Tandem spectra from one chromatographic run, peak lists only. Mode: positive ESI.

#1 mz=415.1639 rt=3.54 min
(171.034, 3)  (189.045, 7)  (209.049, 15)  (227.059, 48)  (228.062, 4)  (245.070, 100)  (246.073, 8)  (263.081, 66)  (264.083, 6)  (415.160, 4)

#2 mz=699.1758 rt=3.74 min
(209.082, 7)  (211.095, 5)  (323.137, 5)  (325.075, 7)  (343.083, 29)  (344.087, 6)  (349.182, 4)  (353.095, 9)  (369.066, 44)  (370.068, 13)  (383.202, 4)  (387.074, 100)  (388.077, 28)  (389.078, 7)  (405.072, 5)  (699.175, 11)

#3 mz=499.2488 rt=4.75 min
(123.042, 10)  (137.055, 4)  (157.020, 5)  (163.075, 4)  (181.088, 4)  (193.080, 6)  (195.101, 7)  (209.078, 5)  (225.077, 4)  (237.112, 7)  (239.125, 5)  (251.096, 8)  (255.120, 4)  (269.106, 25)  (270.106, 10)  (287.117, 56)  (288.117, 8)  (293.133, 4)  (305.128, 100)  (306.131, 13)  (307.130, 6)  (323.145, 6)

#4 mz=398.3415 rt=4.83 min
(123.045, 11)  (145.101, 6)  (177.092, 6)  (179.066, 5)  (181.084, 7)  (195.095, 6)  (209.076, 6)  (251.093, 8)  (305.132, 5)  (378.239, 5)  (398.341, 100)

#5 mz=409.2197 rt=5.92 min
(98.986, 3)  (123.040, 4)  (123.117, 3)  (155.008, 6)  (193.086, 4)  (238.253, 100)  (239.258, 18)  (256.262, 27)  (257.266, 8)  (392.254, 5)  (393.261, 3)

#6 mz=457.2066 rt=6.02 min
(95.087, 7)  (121.062, 9)  (123.041, 24)  (139.075, 8)  (179.066, 10)  (181.084, 7)  (193.084, 10)  (197.073, 7)  (237.112, 10)  (277.185, 7)  (281.178, 10)  (295.194, 22)  (299.190, 18)  (313.207, 14)  (317.198, 28)  (359.158, 9)  (377.169, 53)  (378.170, 11)  (395.177, 100)  (396.179, 13)  (413.186, 27)  (414.191, 8)

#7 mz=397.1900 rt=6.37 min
(123.041, 77)  (123.082, 84)  (135.078, 38)  (207.098, 45)  (209.080, 100)  (237.113, 63)  (251.124, 44)  (323.144, 42)  (355.180, 40)

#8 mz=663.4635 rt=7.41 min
(109.101, 2)  (123.040, 4)  (123.081, 2)  (136.060, 2)  (181.083, 3)  (195.101, 4)  (197.077, 8)  (207.061, 2)  (209.080, 2)  (211.093, 6)  (237.108, 2)  (253.107, 2)  (255.119, 3)  (267.121, 3)  (271.114, 2)  (279.124, 2)  (311.149, 2)  (313.161, 2)  (538.527, 2)  (661.344, 2)  (661.418, 2)  (663.466, 100)

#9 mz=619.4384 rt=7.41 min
(125.993, 4)  (269.939, 3)  (287.948, 4)  (289.944, 5)  (291.936, 4)  (309.952, 4)  (331.954, 9)  (333.951, 4)  (351.962, 8)  (353.954, 6)  (373.965, 5)  (393.972, 16)  (413.977, 15)  (415.974, 14)  (455.989, 17)  (457.981, 4)  (475.997, 27)  (477.990, 39)  (540.006, 95)  (541.014, 11)  (558.014, 33)  (619.439, 100)

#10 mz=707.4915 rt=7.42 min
(123.042, 8)  (123.079, 5)  (137.057, 14)  (180.076, 4)  (181.082, 6)  (185.082, 3)  (193.081, 5)  (223.097, 4)  (237.110, 12)  (253.142, 5)  (255.123, 3)  (279.120, 6)  (281.134, 4)  (291.121, 3)  (295.153, 4)  (359.168, 4)  (365.161, 3)  (399.193, 4)  (705.384, 4)  (705.453, 3)  (705.506, 5)  (707.491, 100)

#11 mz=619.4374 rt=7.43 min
(125.992, 4)  (274.935, 3)  (287.952, 4)  (289.944, 7)  (311.946, 4)  (331.956, 8)  (351.962, 8)  (352.945, 4)  (353.952, 5)  (373.966, 4)  (393.970, 22)  (395.967, 6)  (413.978, 10)  (415.972, 15)  (455.987, 18)  (457.987, 7)  (475.994, 19)  (477.990, 33)  (540.006, 88)  (541.007, 8)  (558.016, 29)  (619.440, 100)

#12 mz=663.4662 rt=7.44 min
(121.064, 5)  (123.042, 12)  (137.058, 11)  (181.087, 8)  (197.078, 8)  (207.101, 3)  (209.076, 6)  (211.102, 4)  (223.094, 6)  (237.110, 4)  (243.064, 3)  (255.121, 6)  (267.118, 4)  (269.134, 5)  (307.186, 4)  (325.159, 3)  (349.168, 3)  (381.193, 3)  (383.201, 4)  (661.349, 8)  (661.437, 6)  (663.466, 100)

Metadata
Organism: Ceratotherium simum simum
Acquired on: maXis
Preparation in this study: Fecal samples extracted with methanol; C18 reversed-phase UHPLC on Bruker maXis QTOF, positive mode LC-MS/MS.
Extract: methanol
Material: feces
Method: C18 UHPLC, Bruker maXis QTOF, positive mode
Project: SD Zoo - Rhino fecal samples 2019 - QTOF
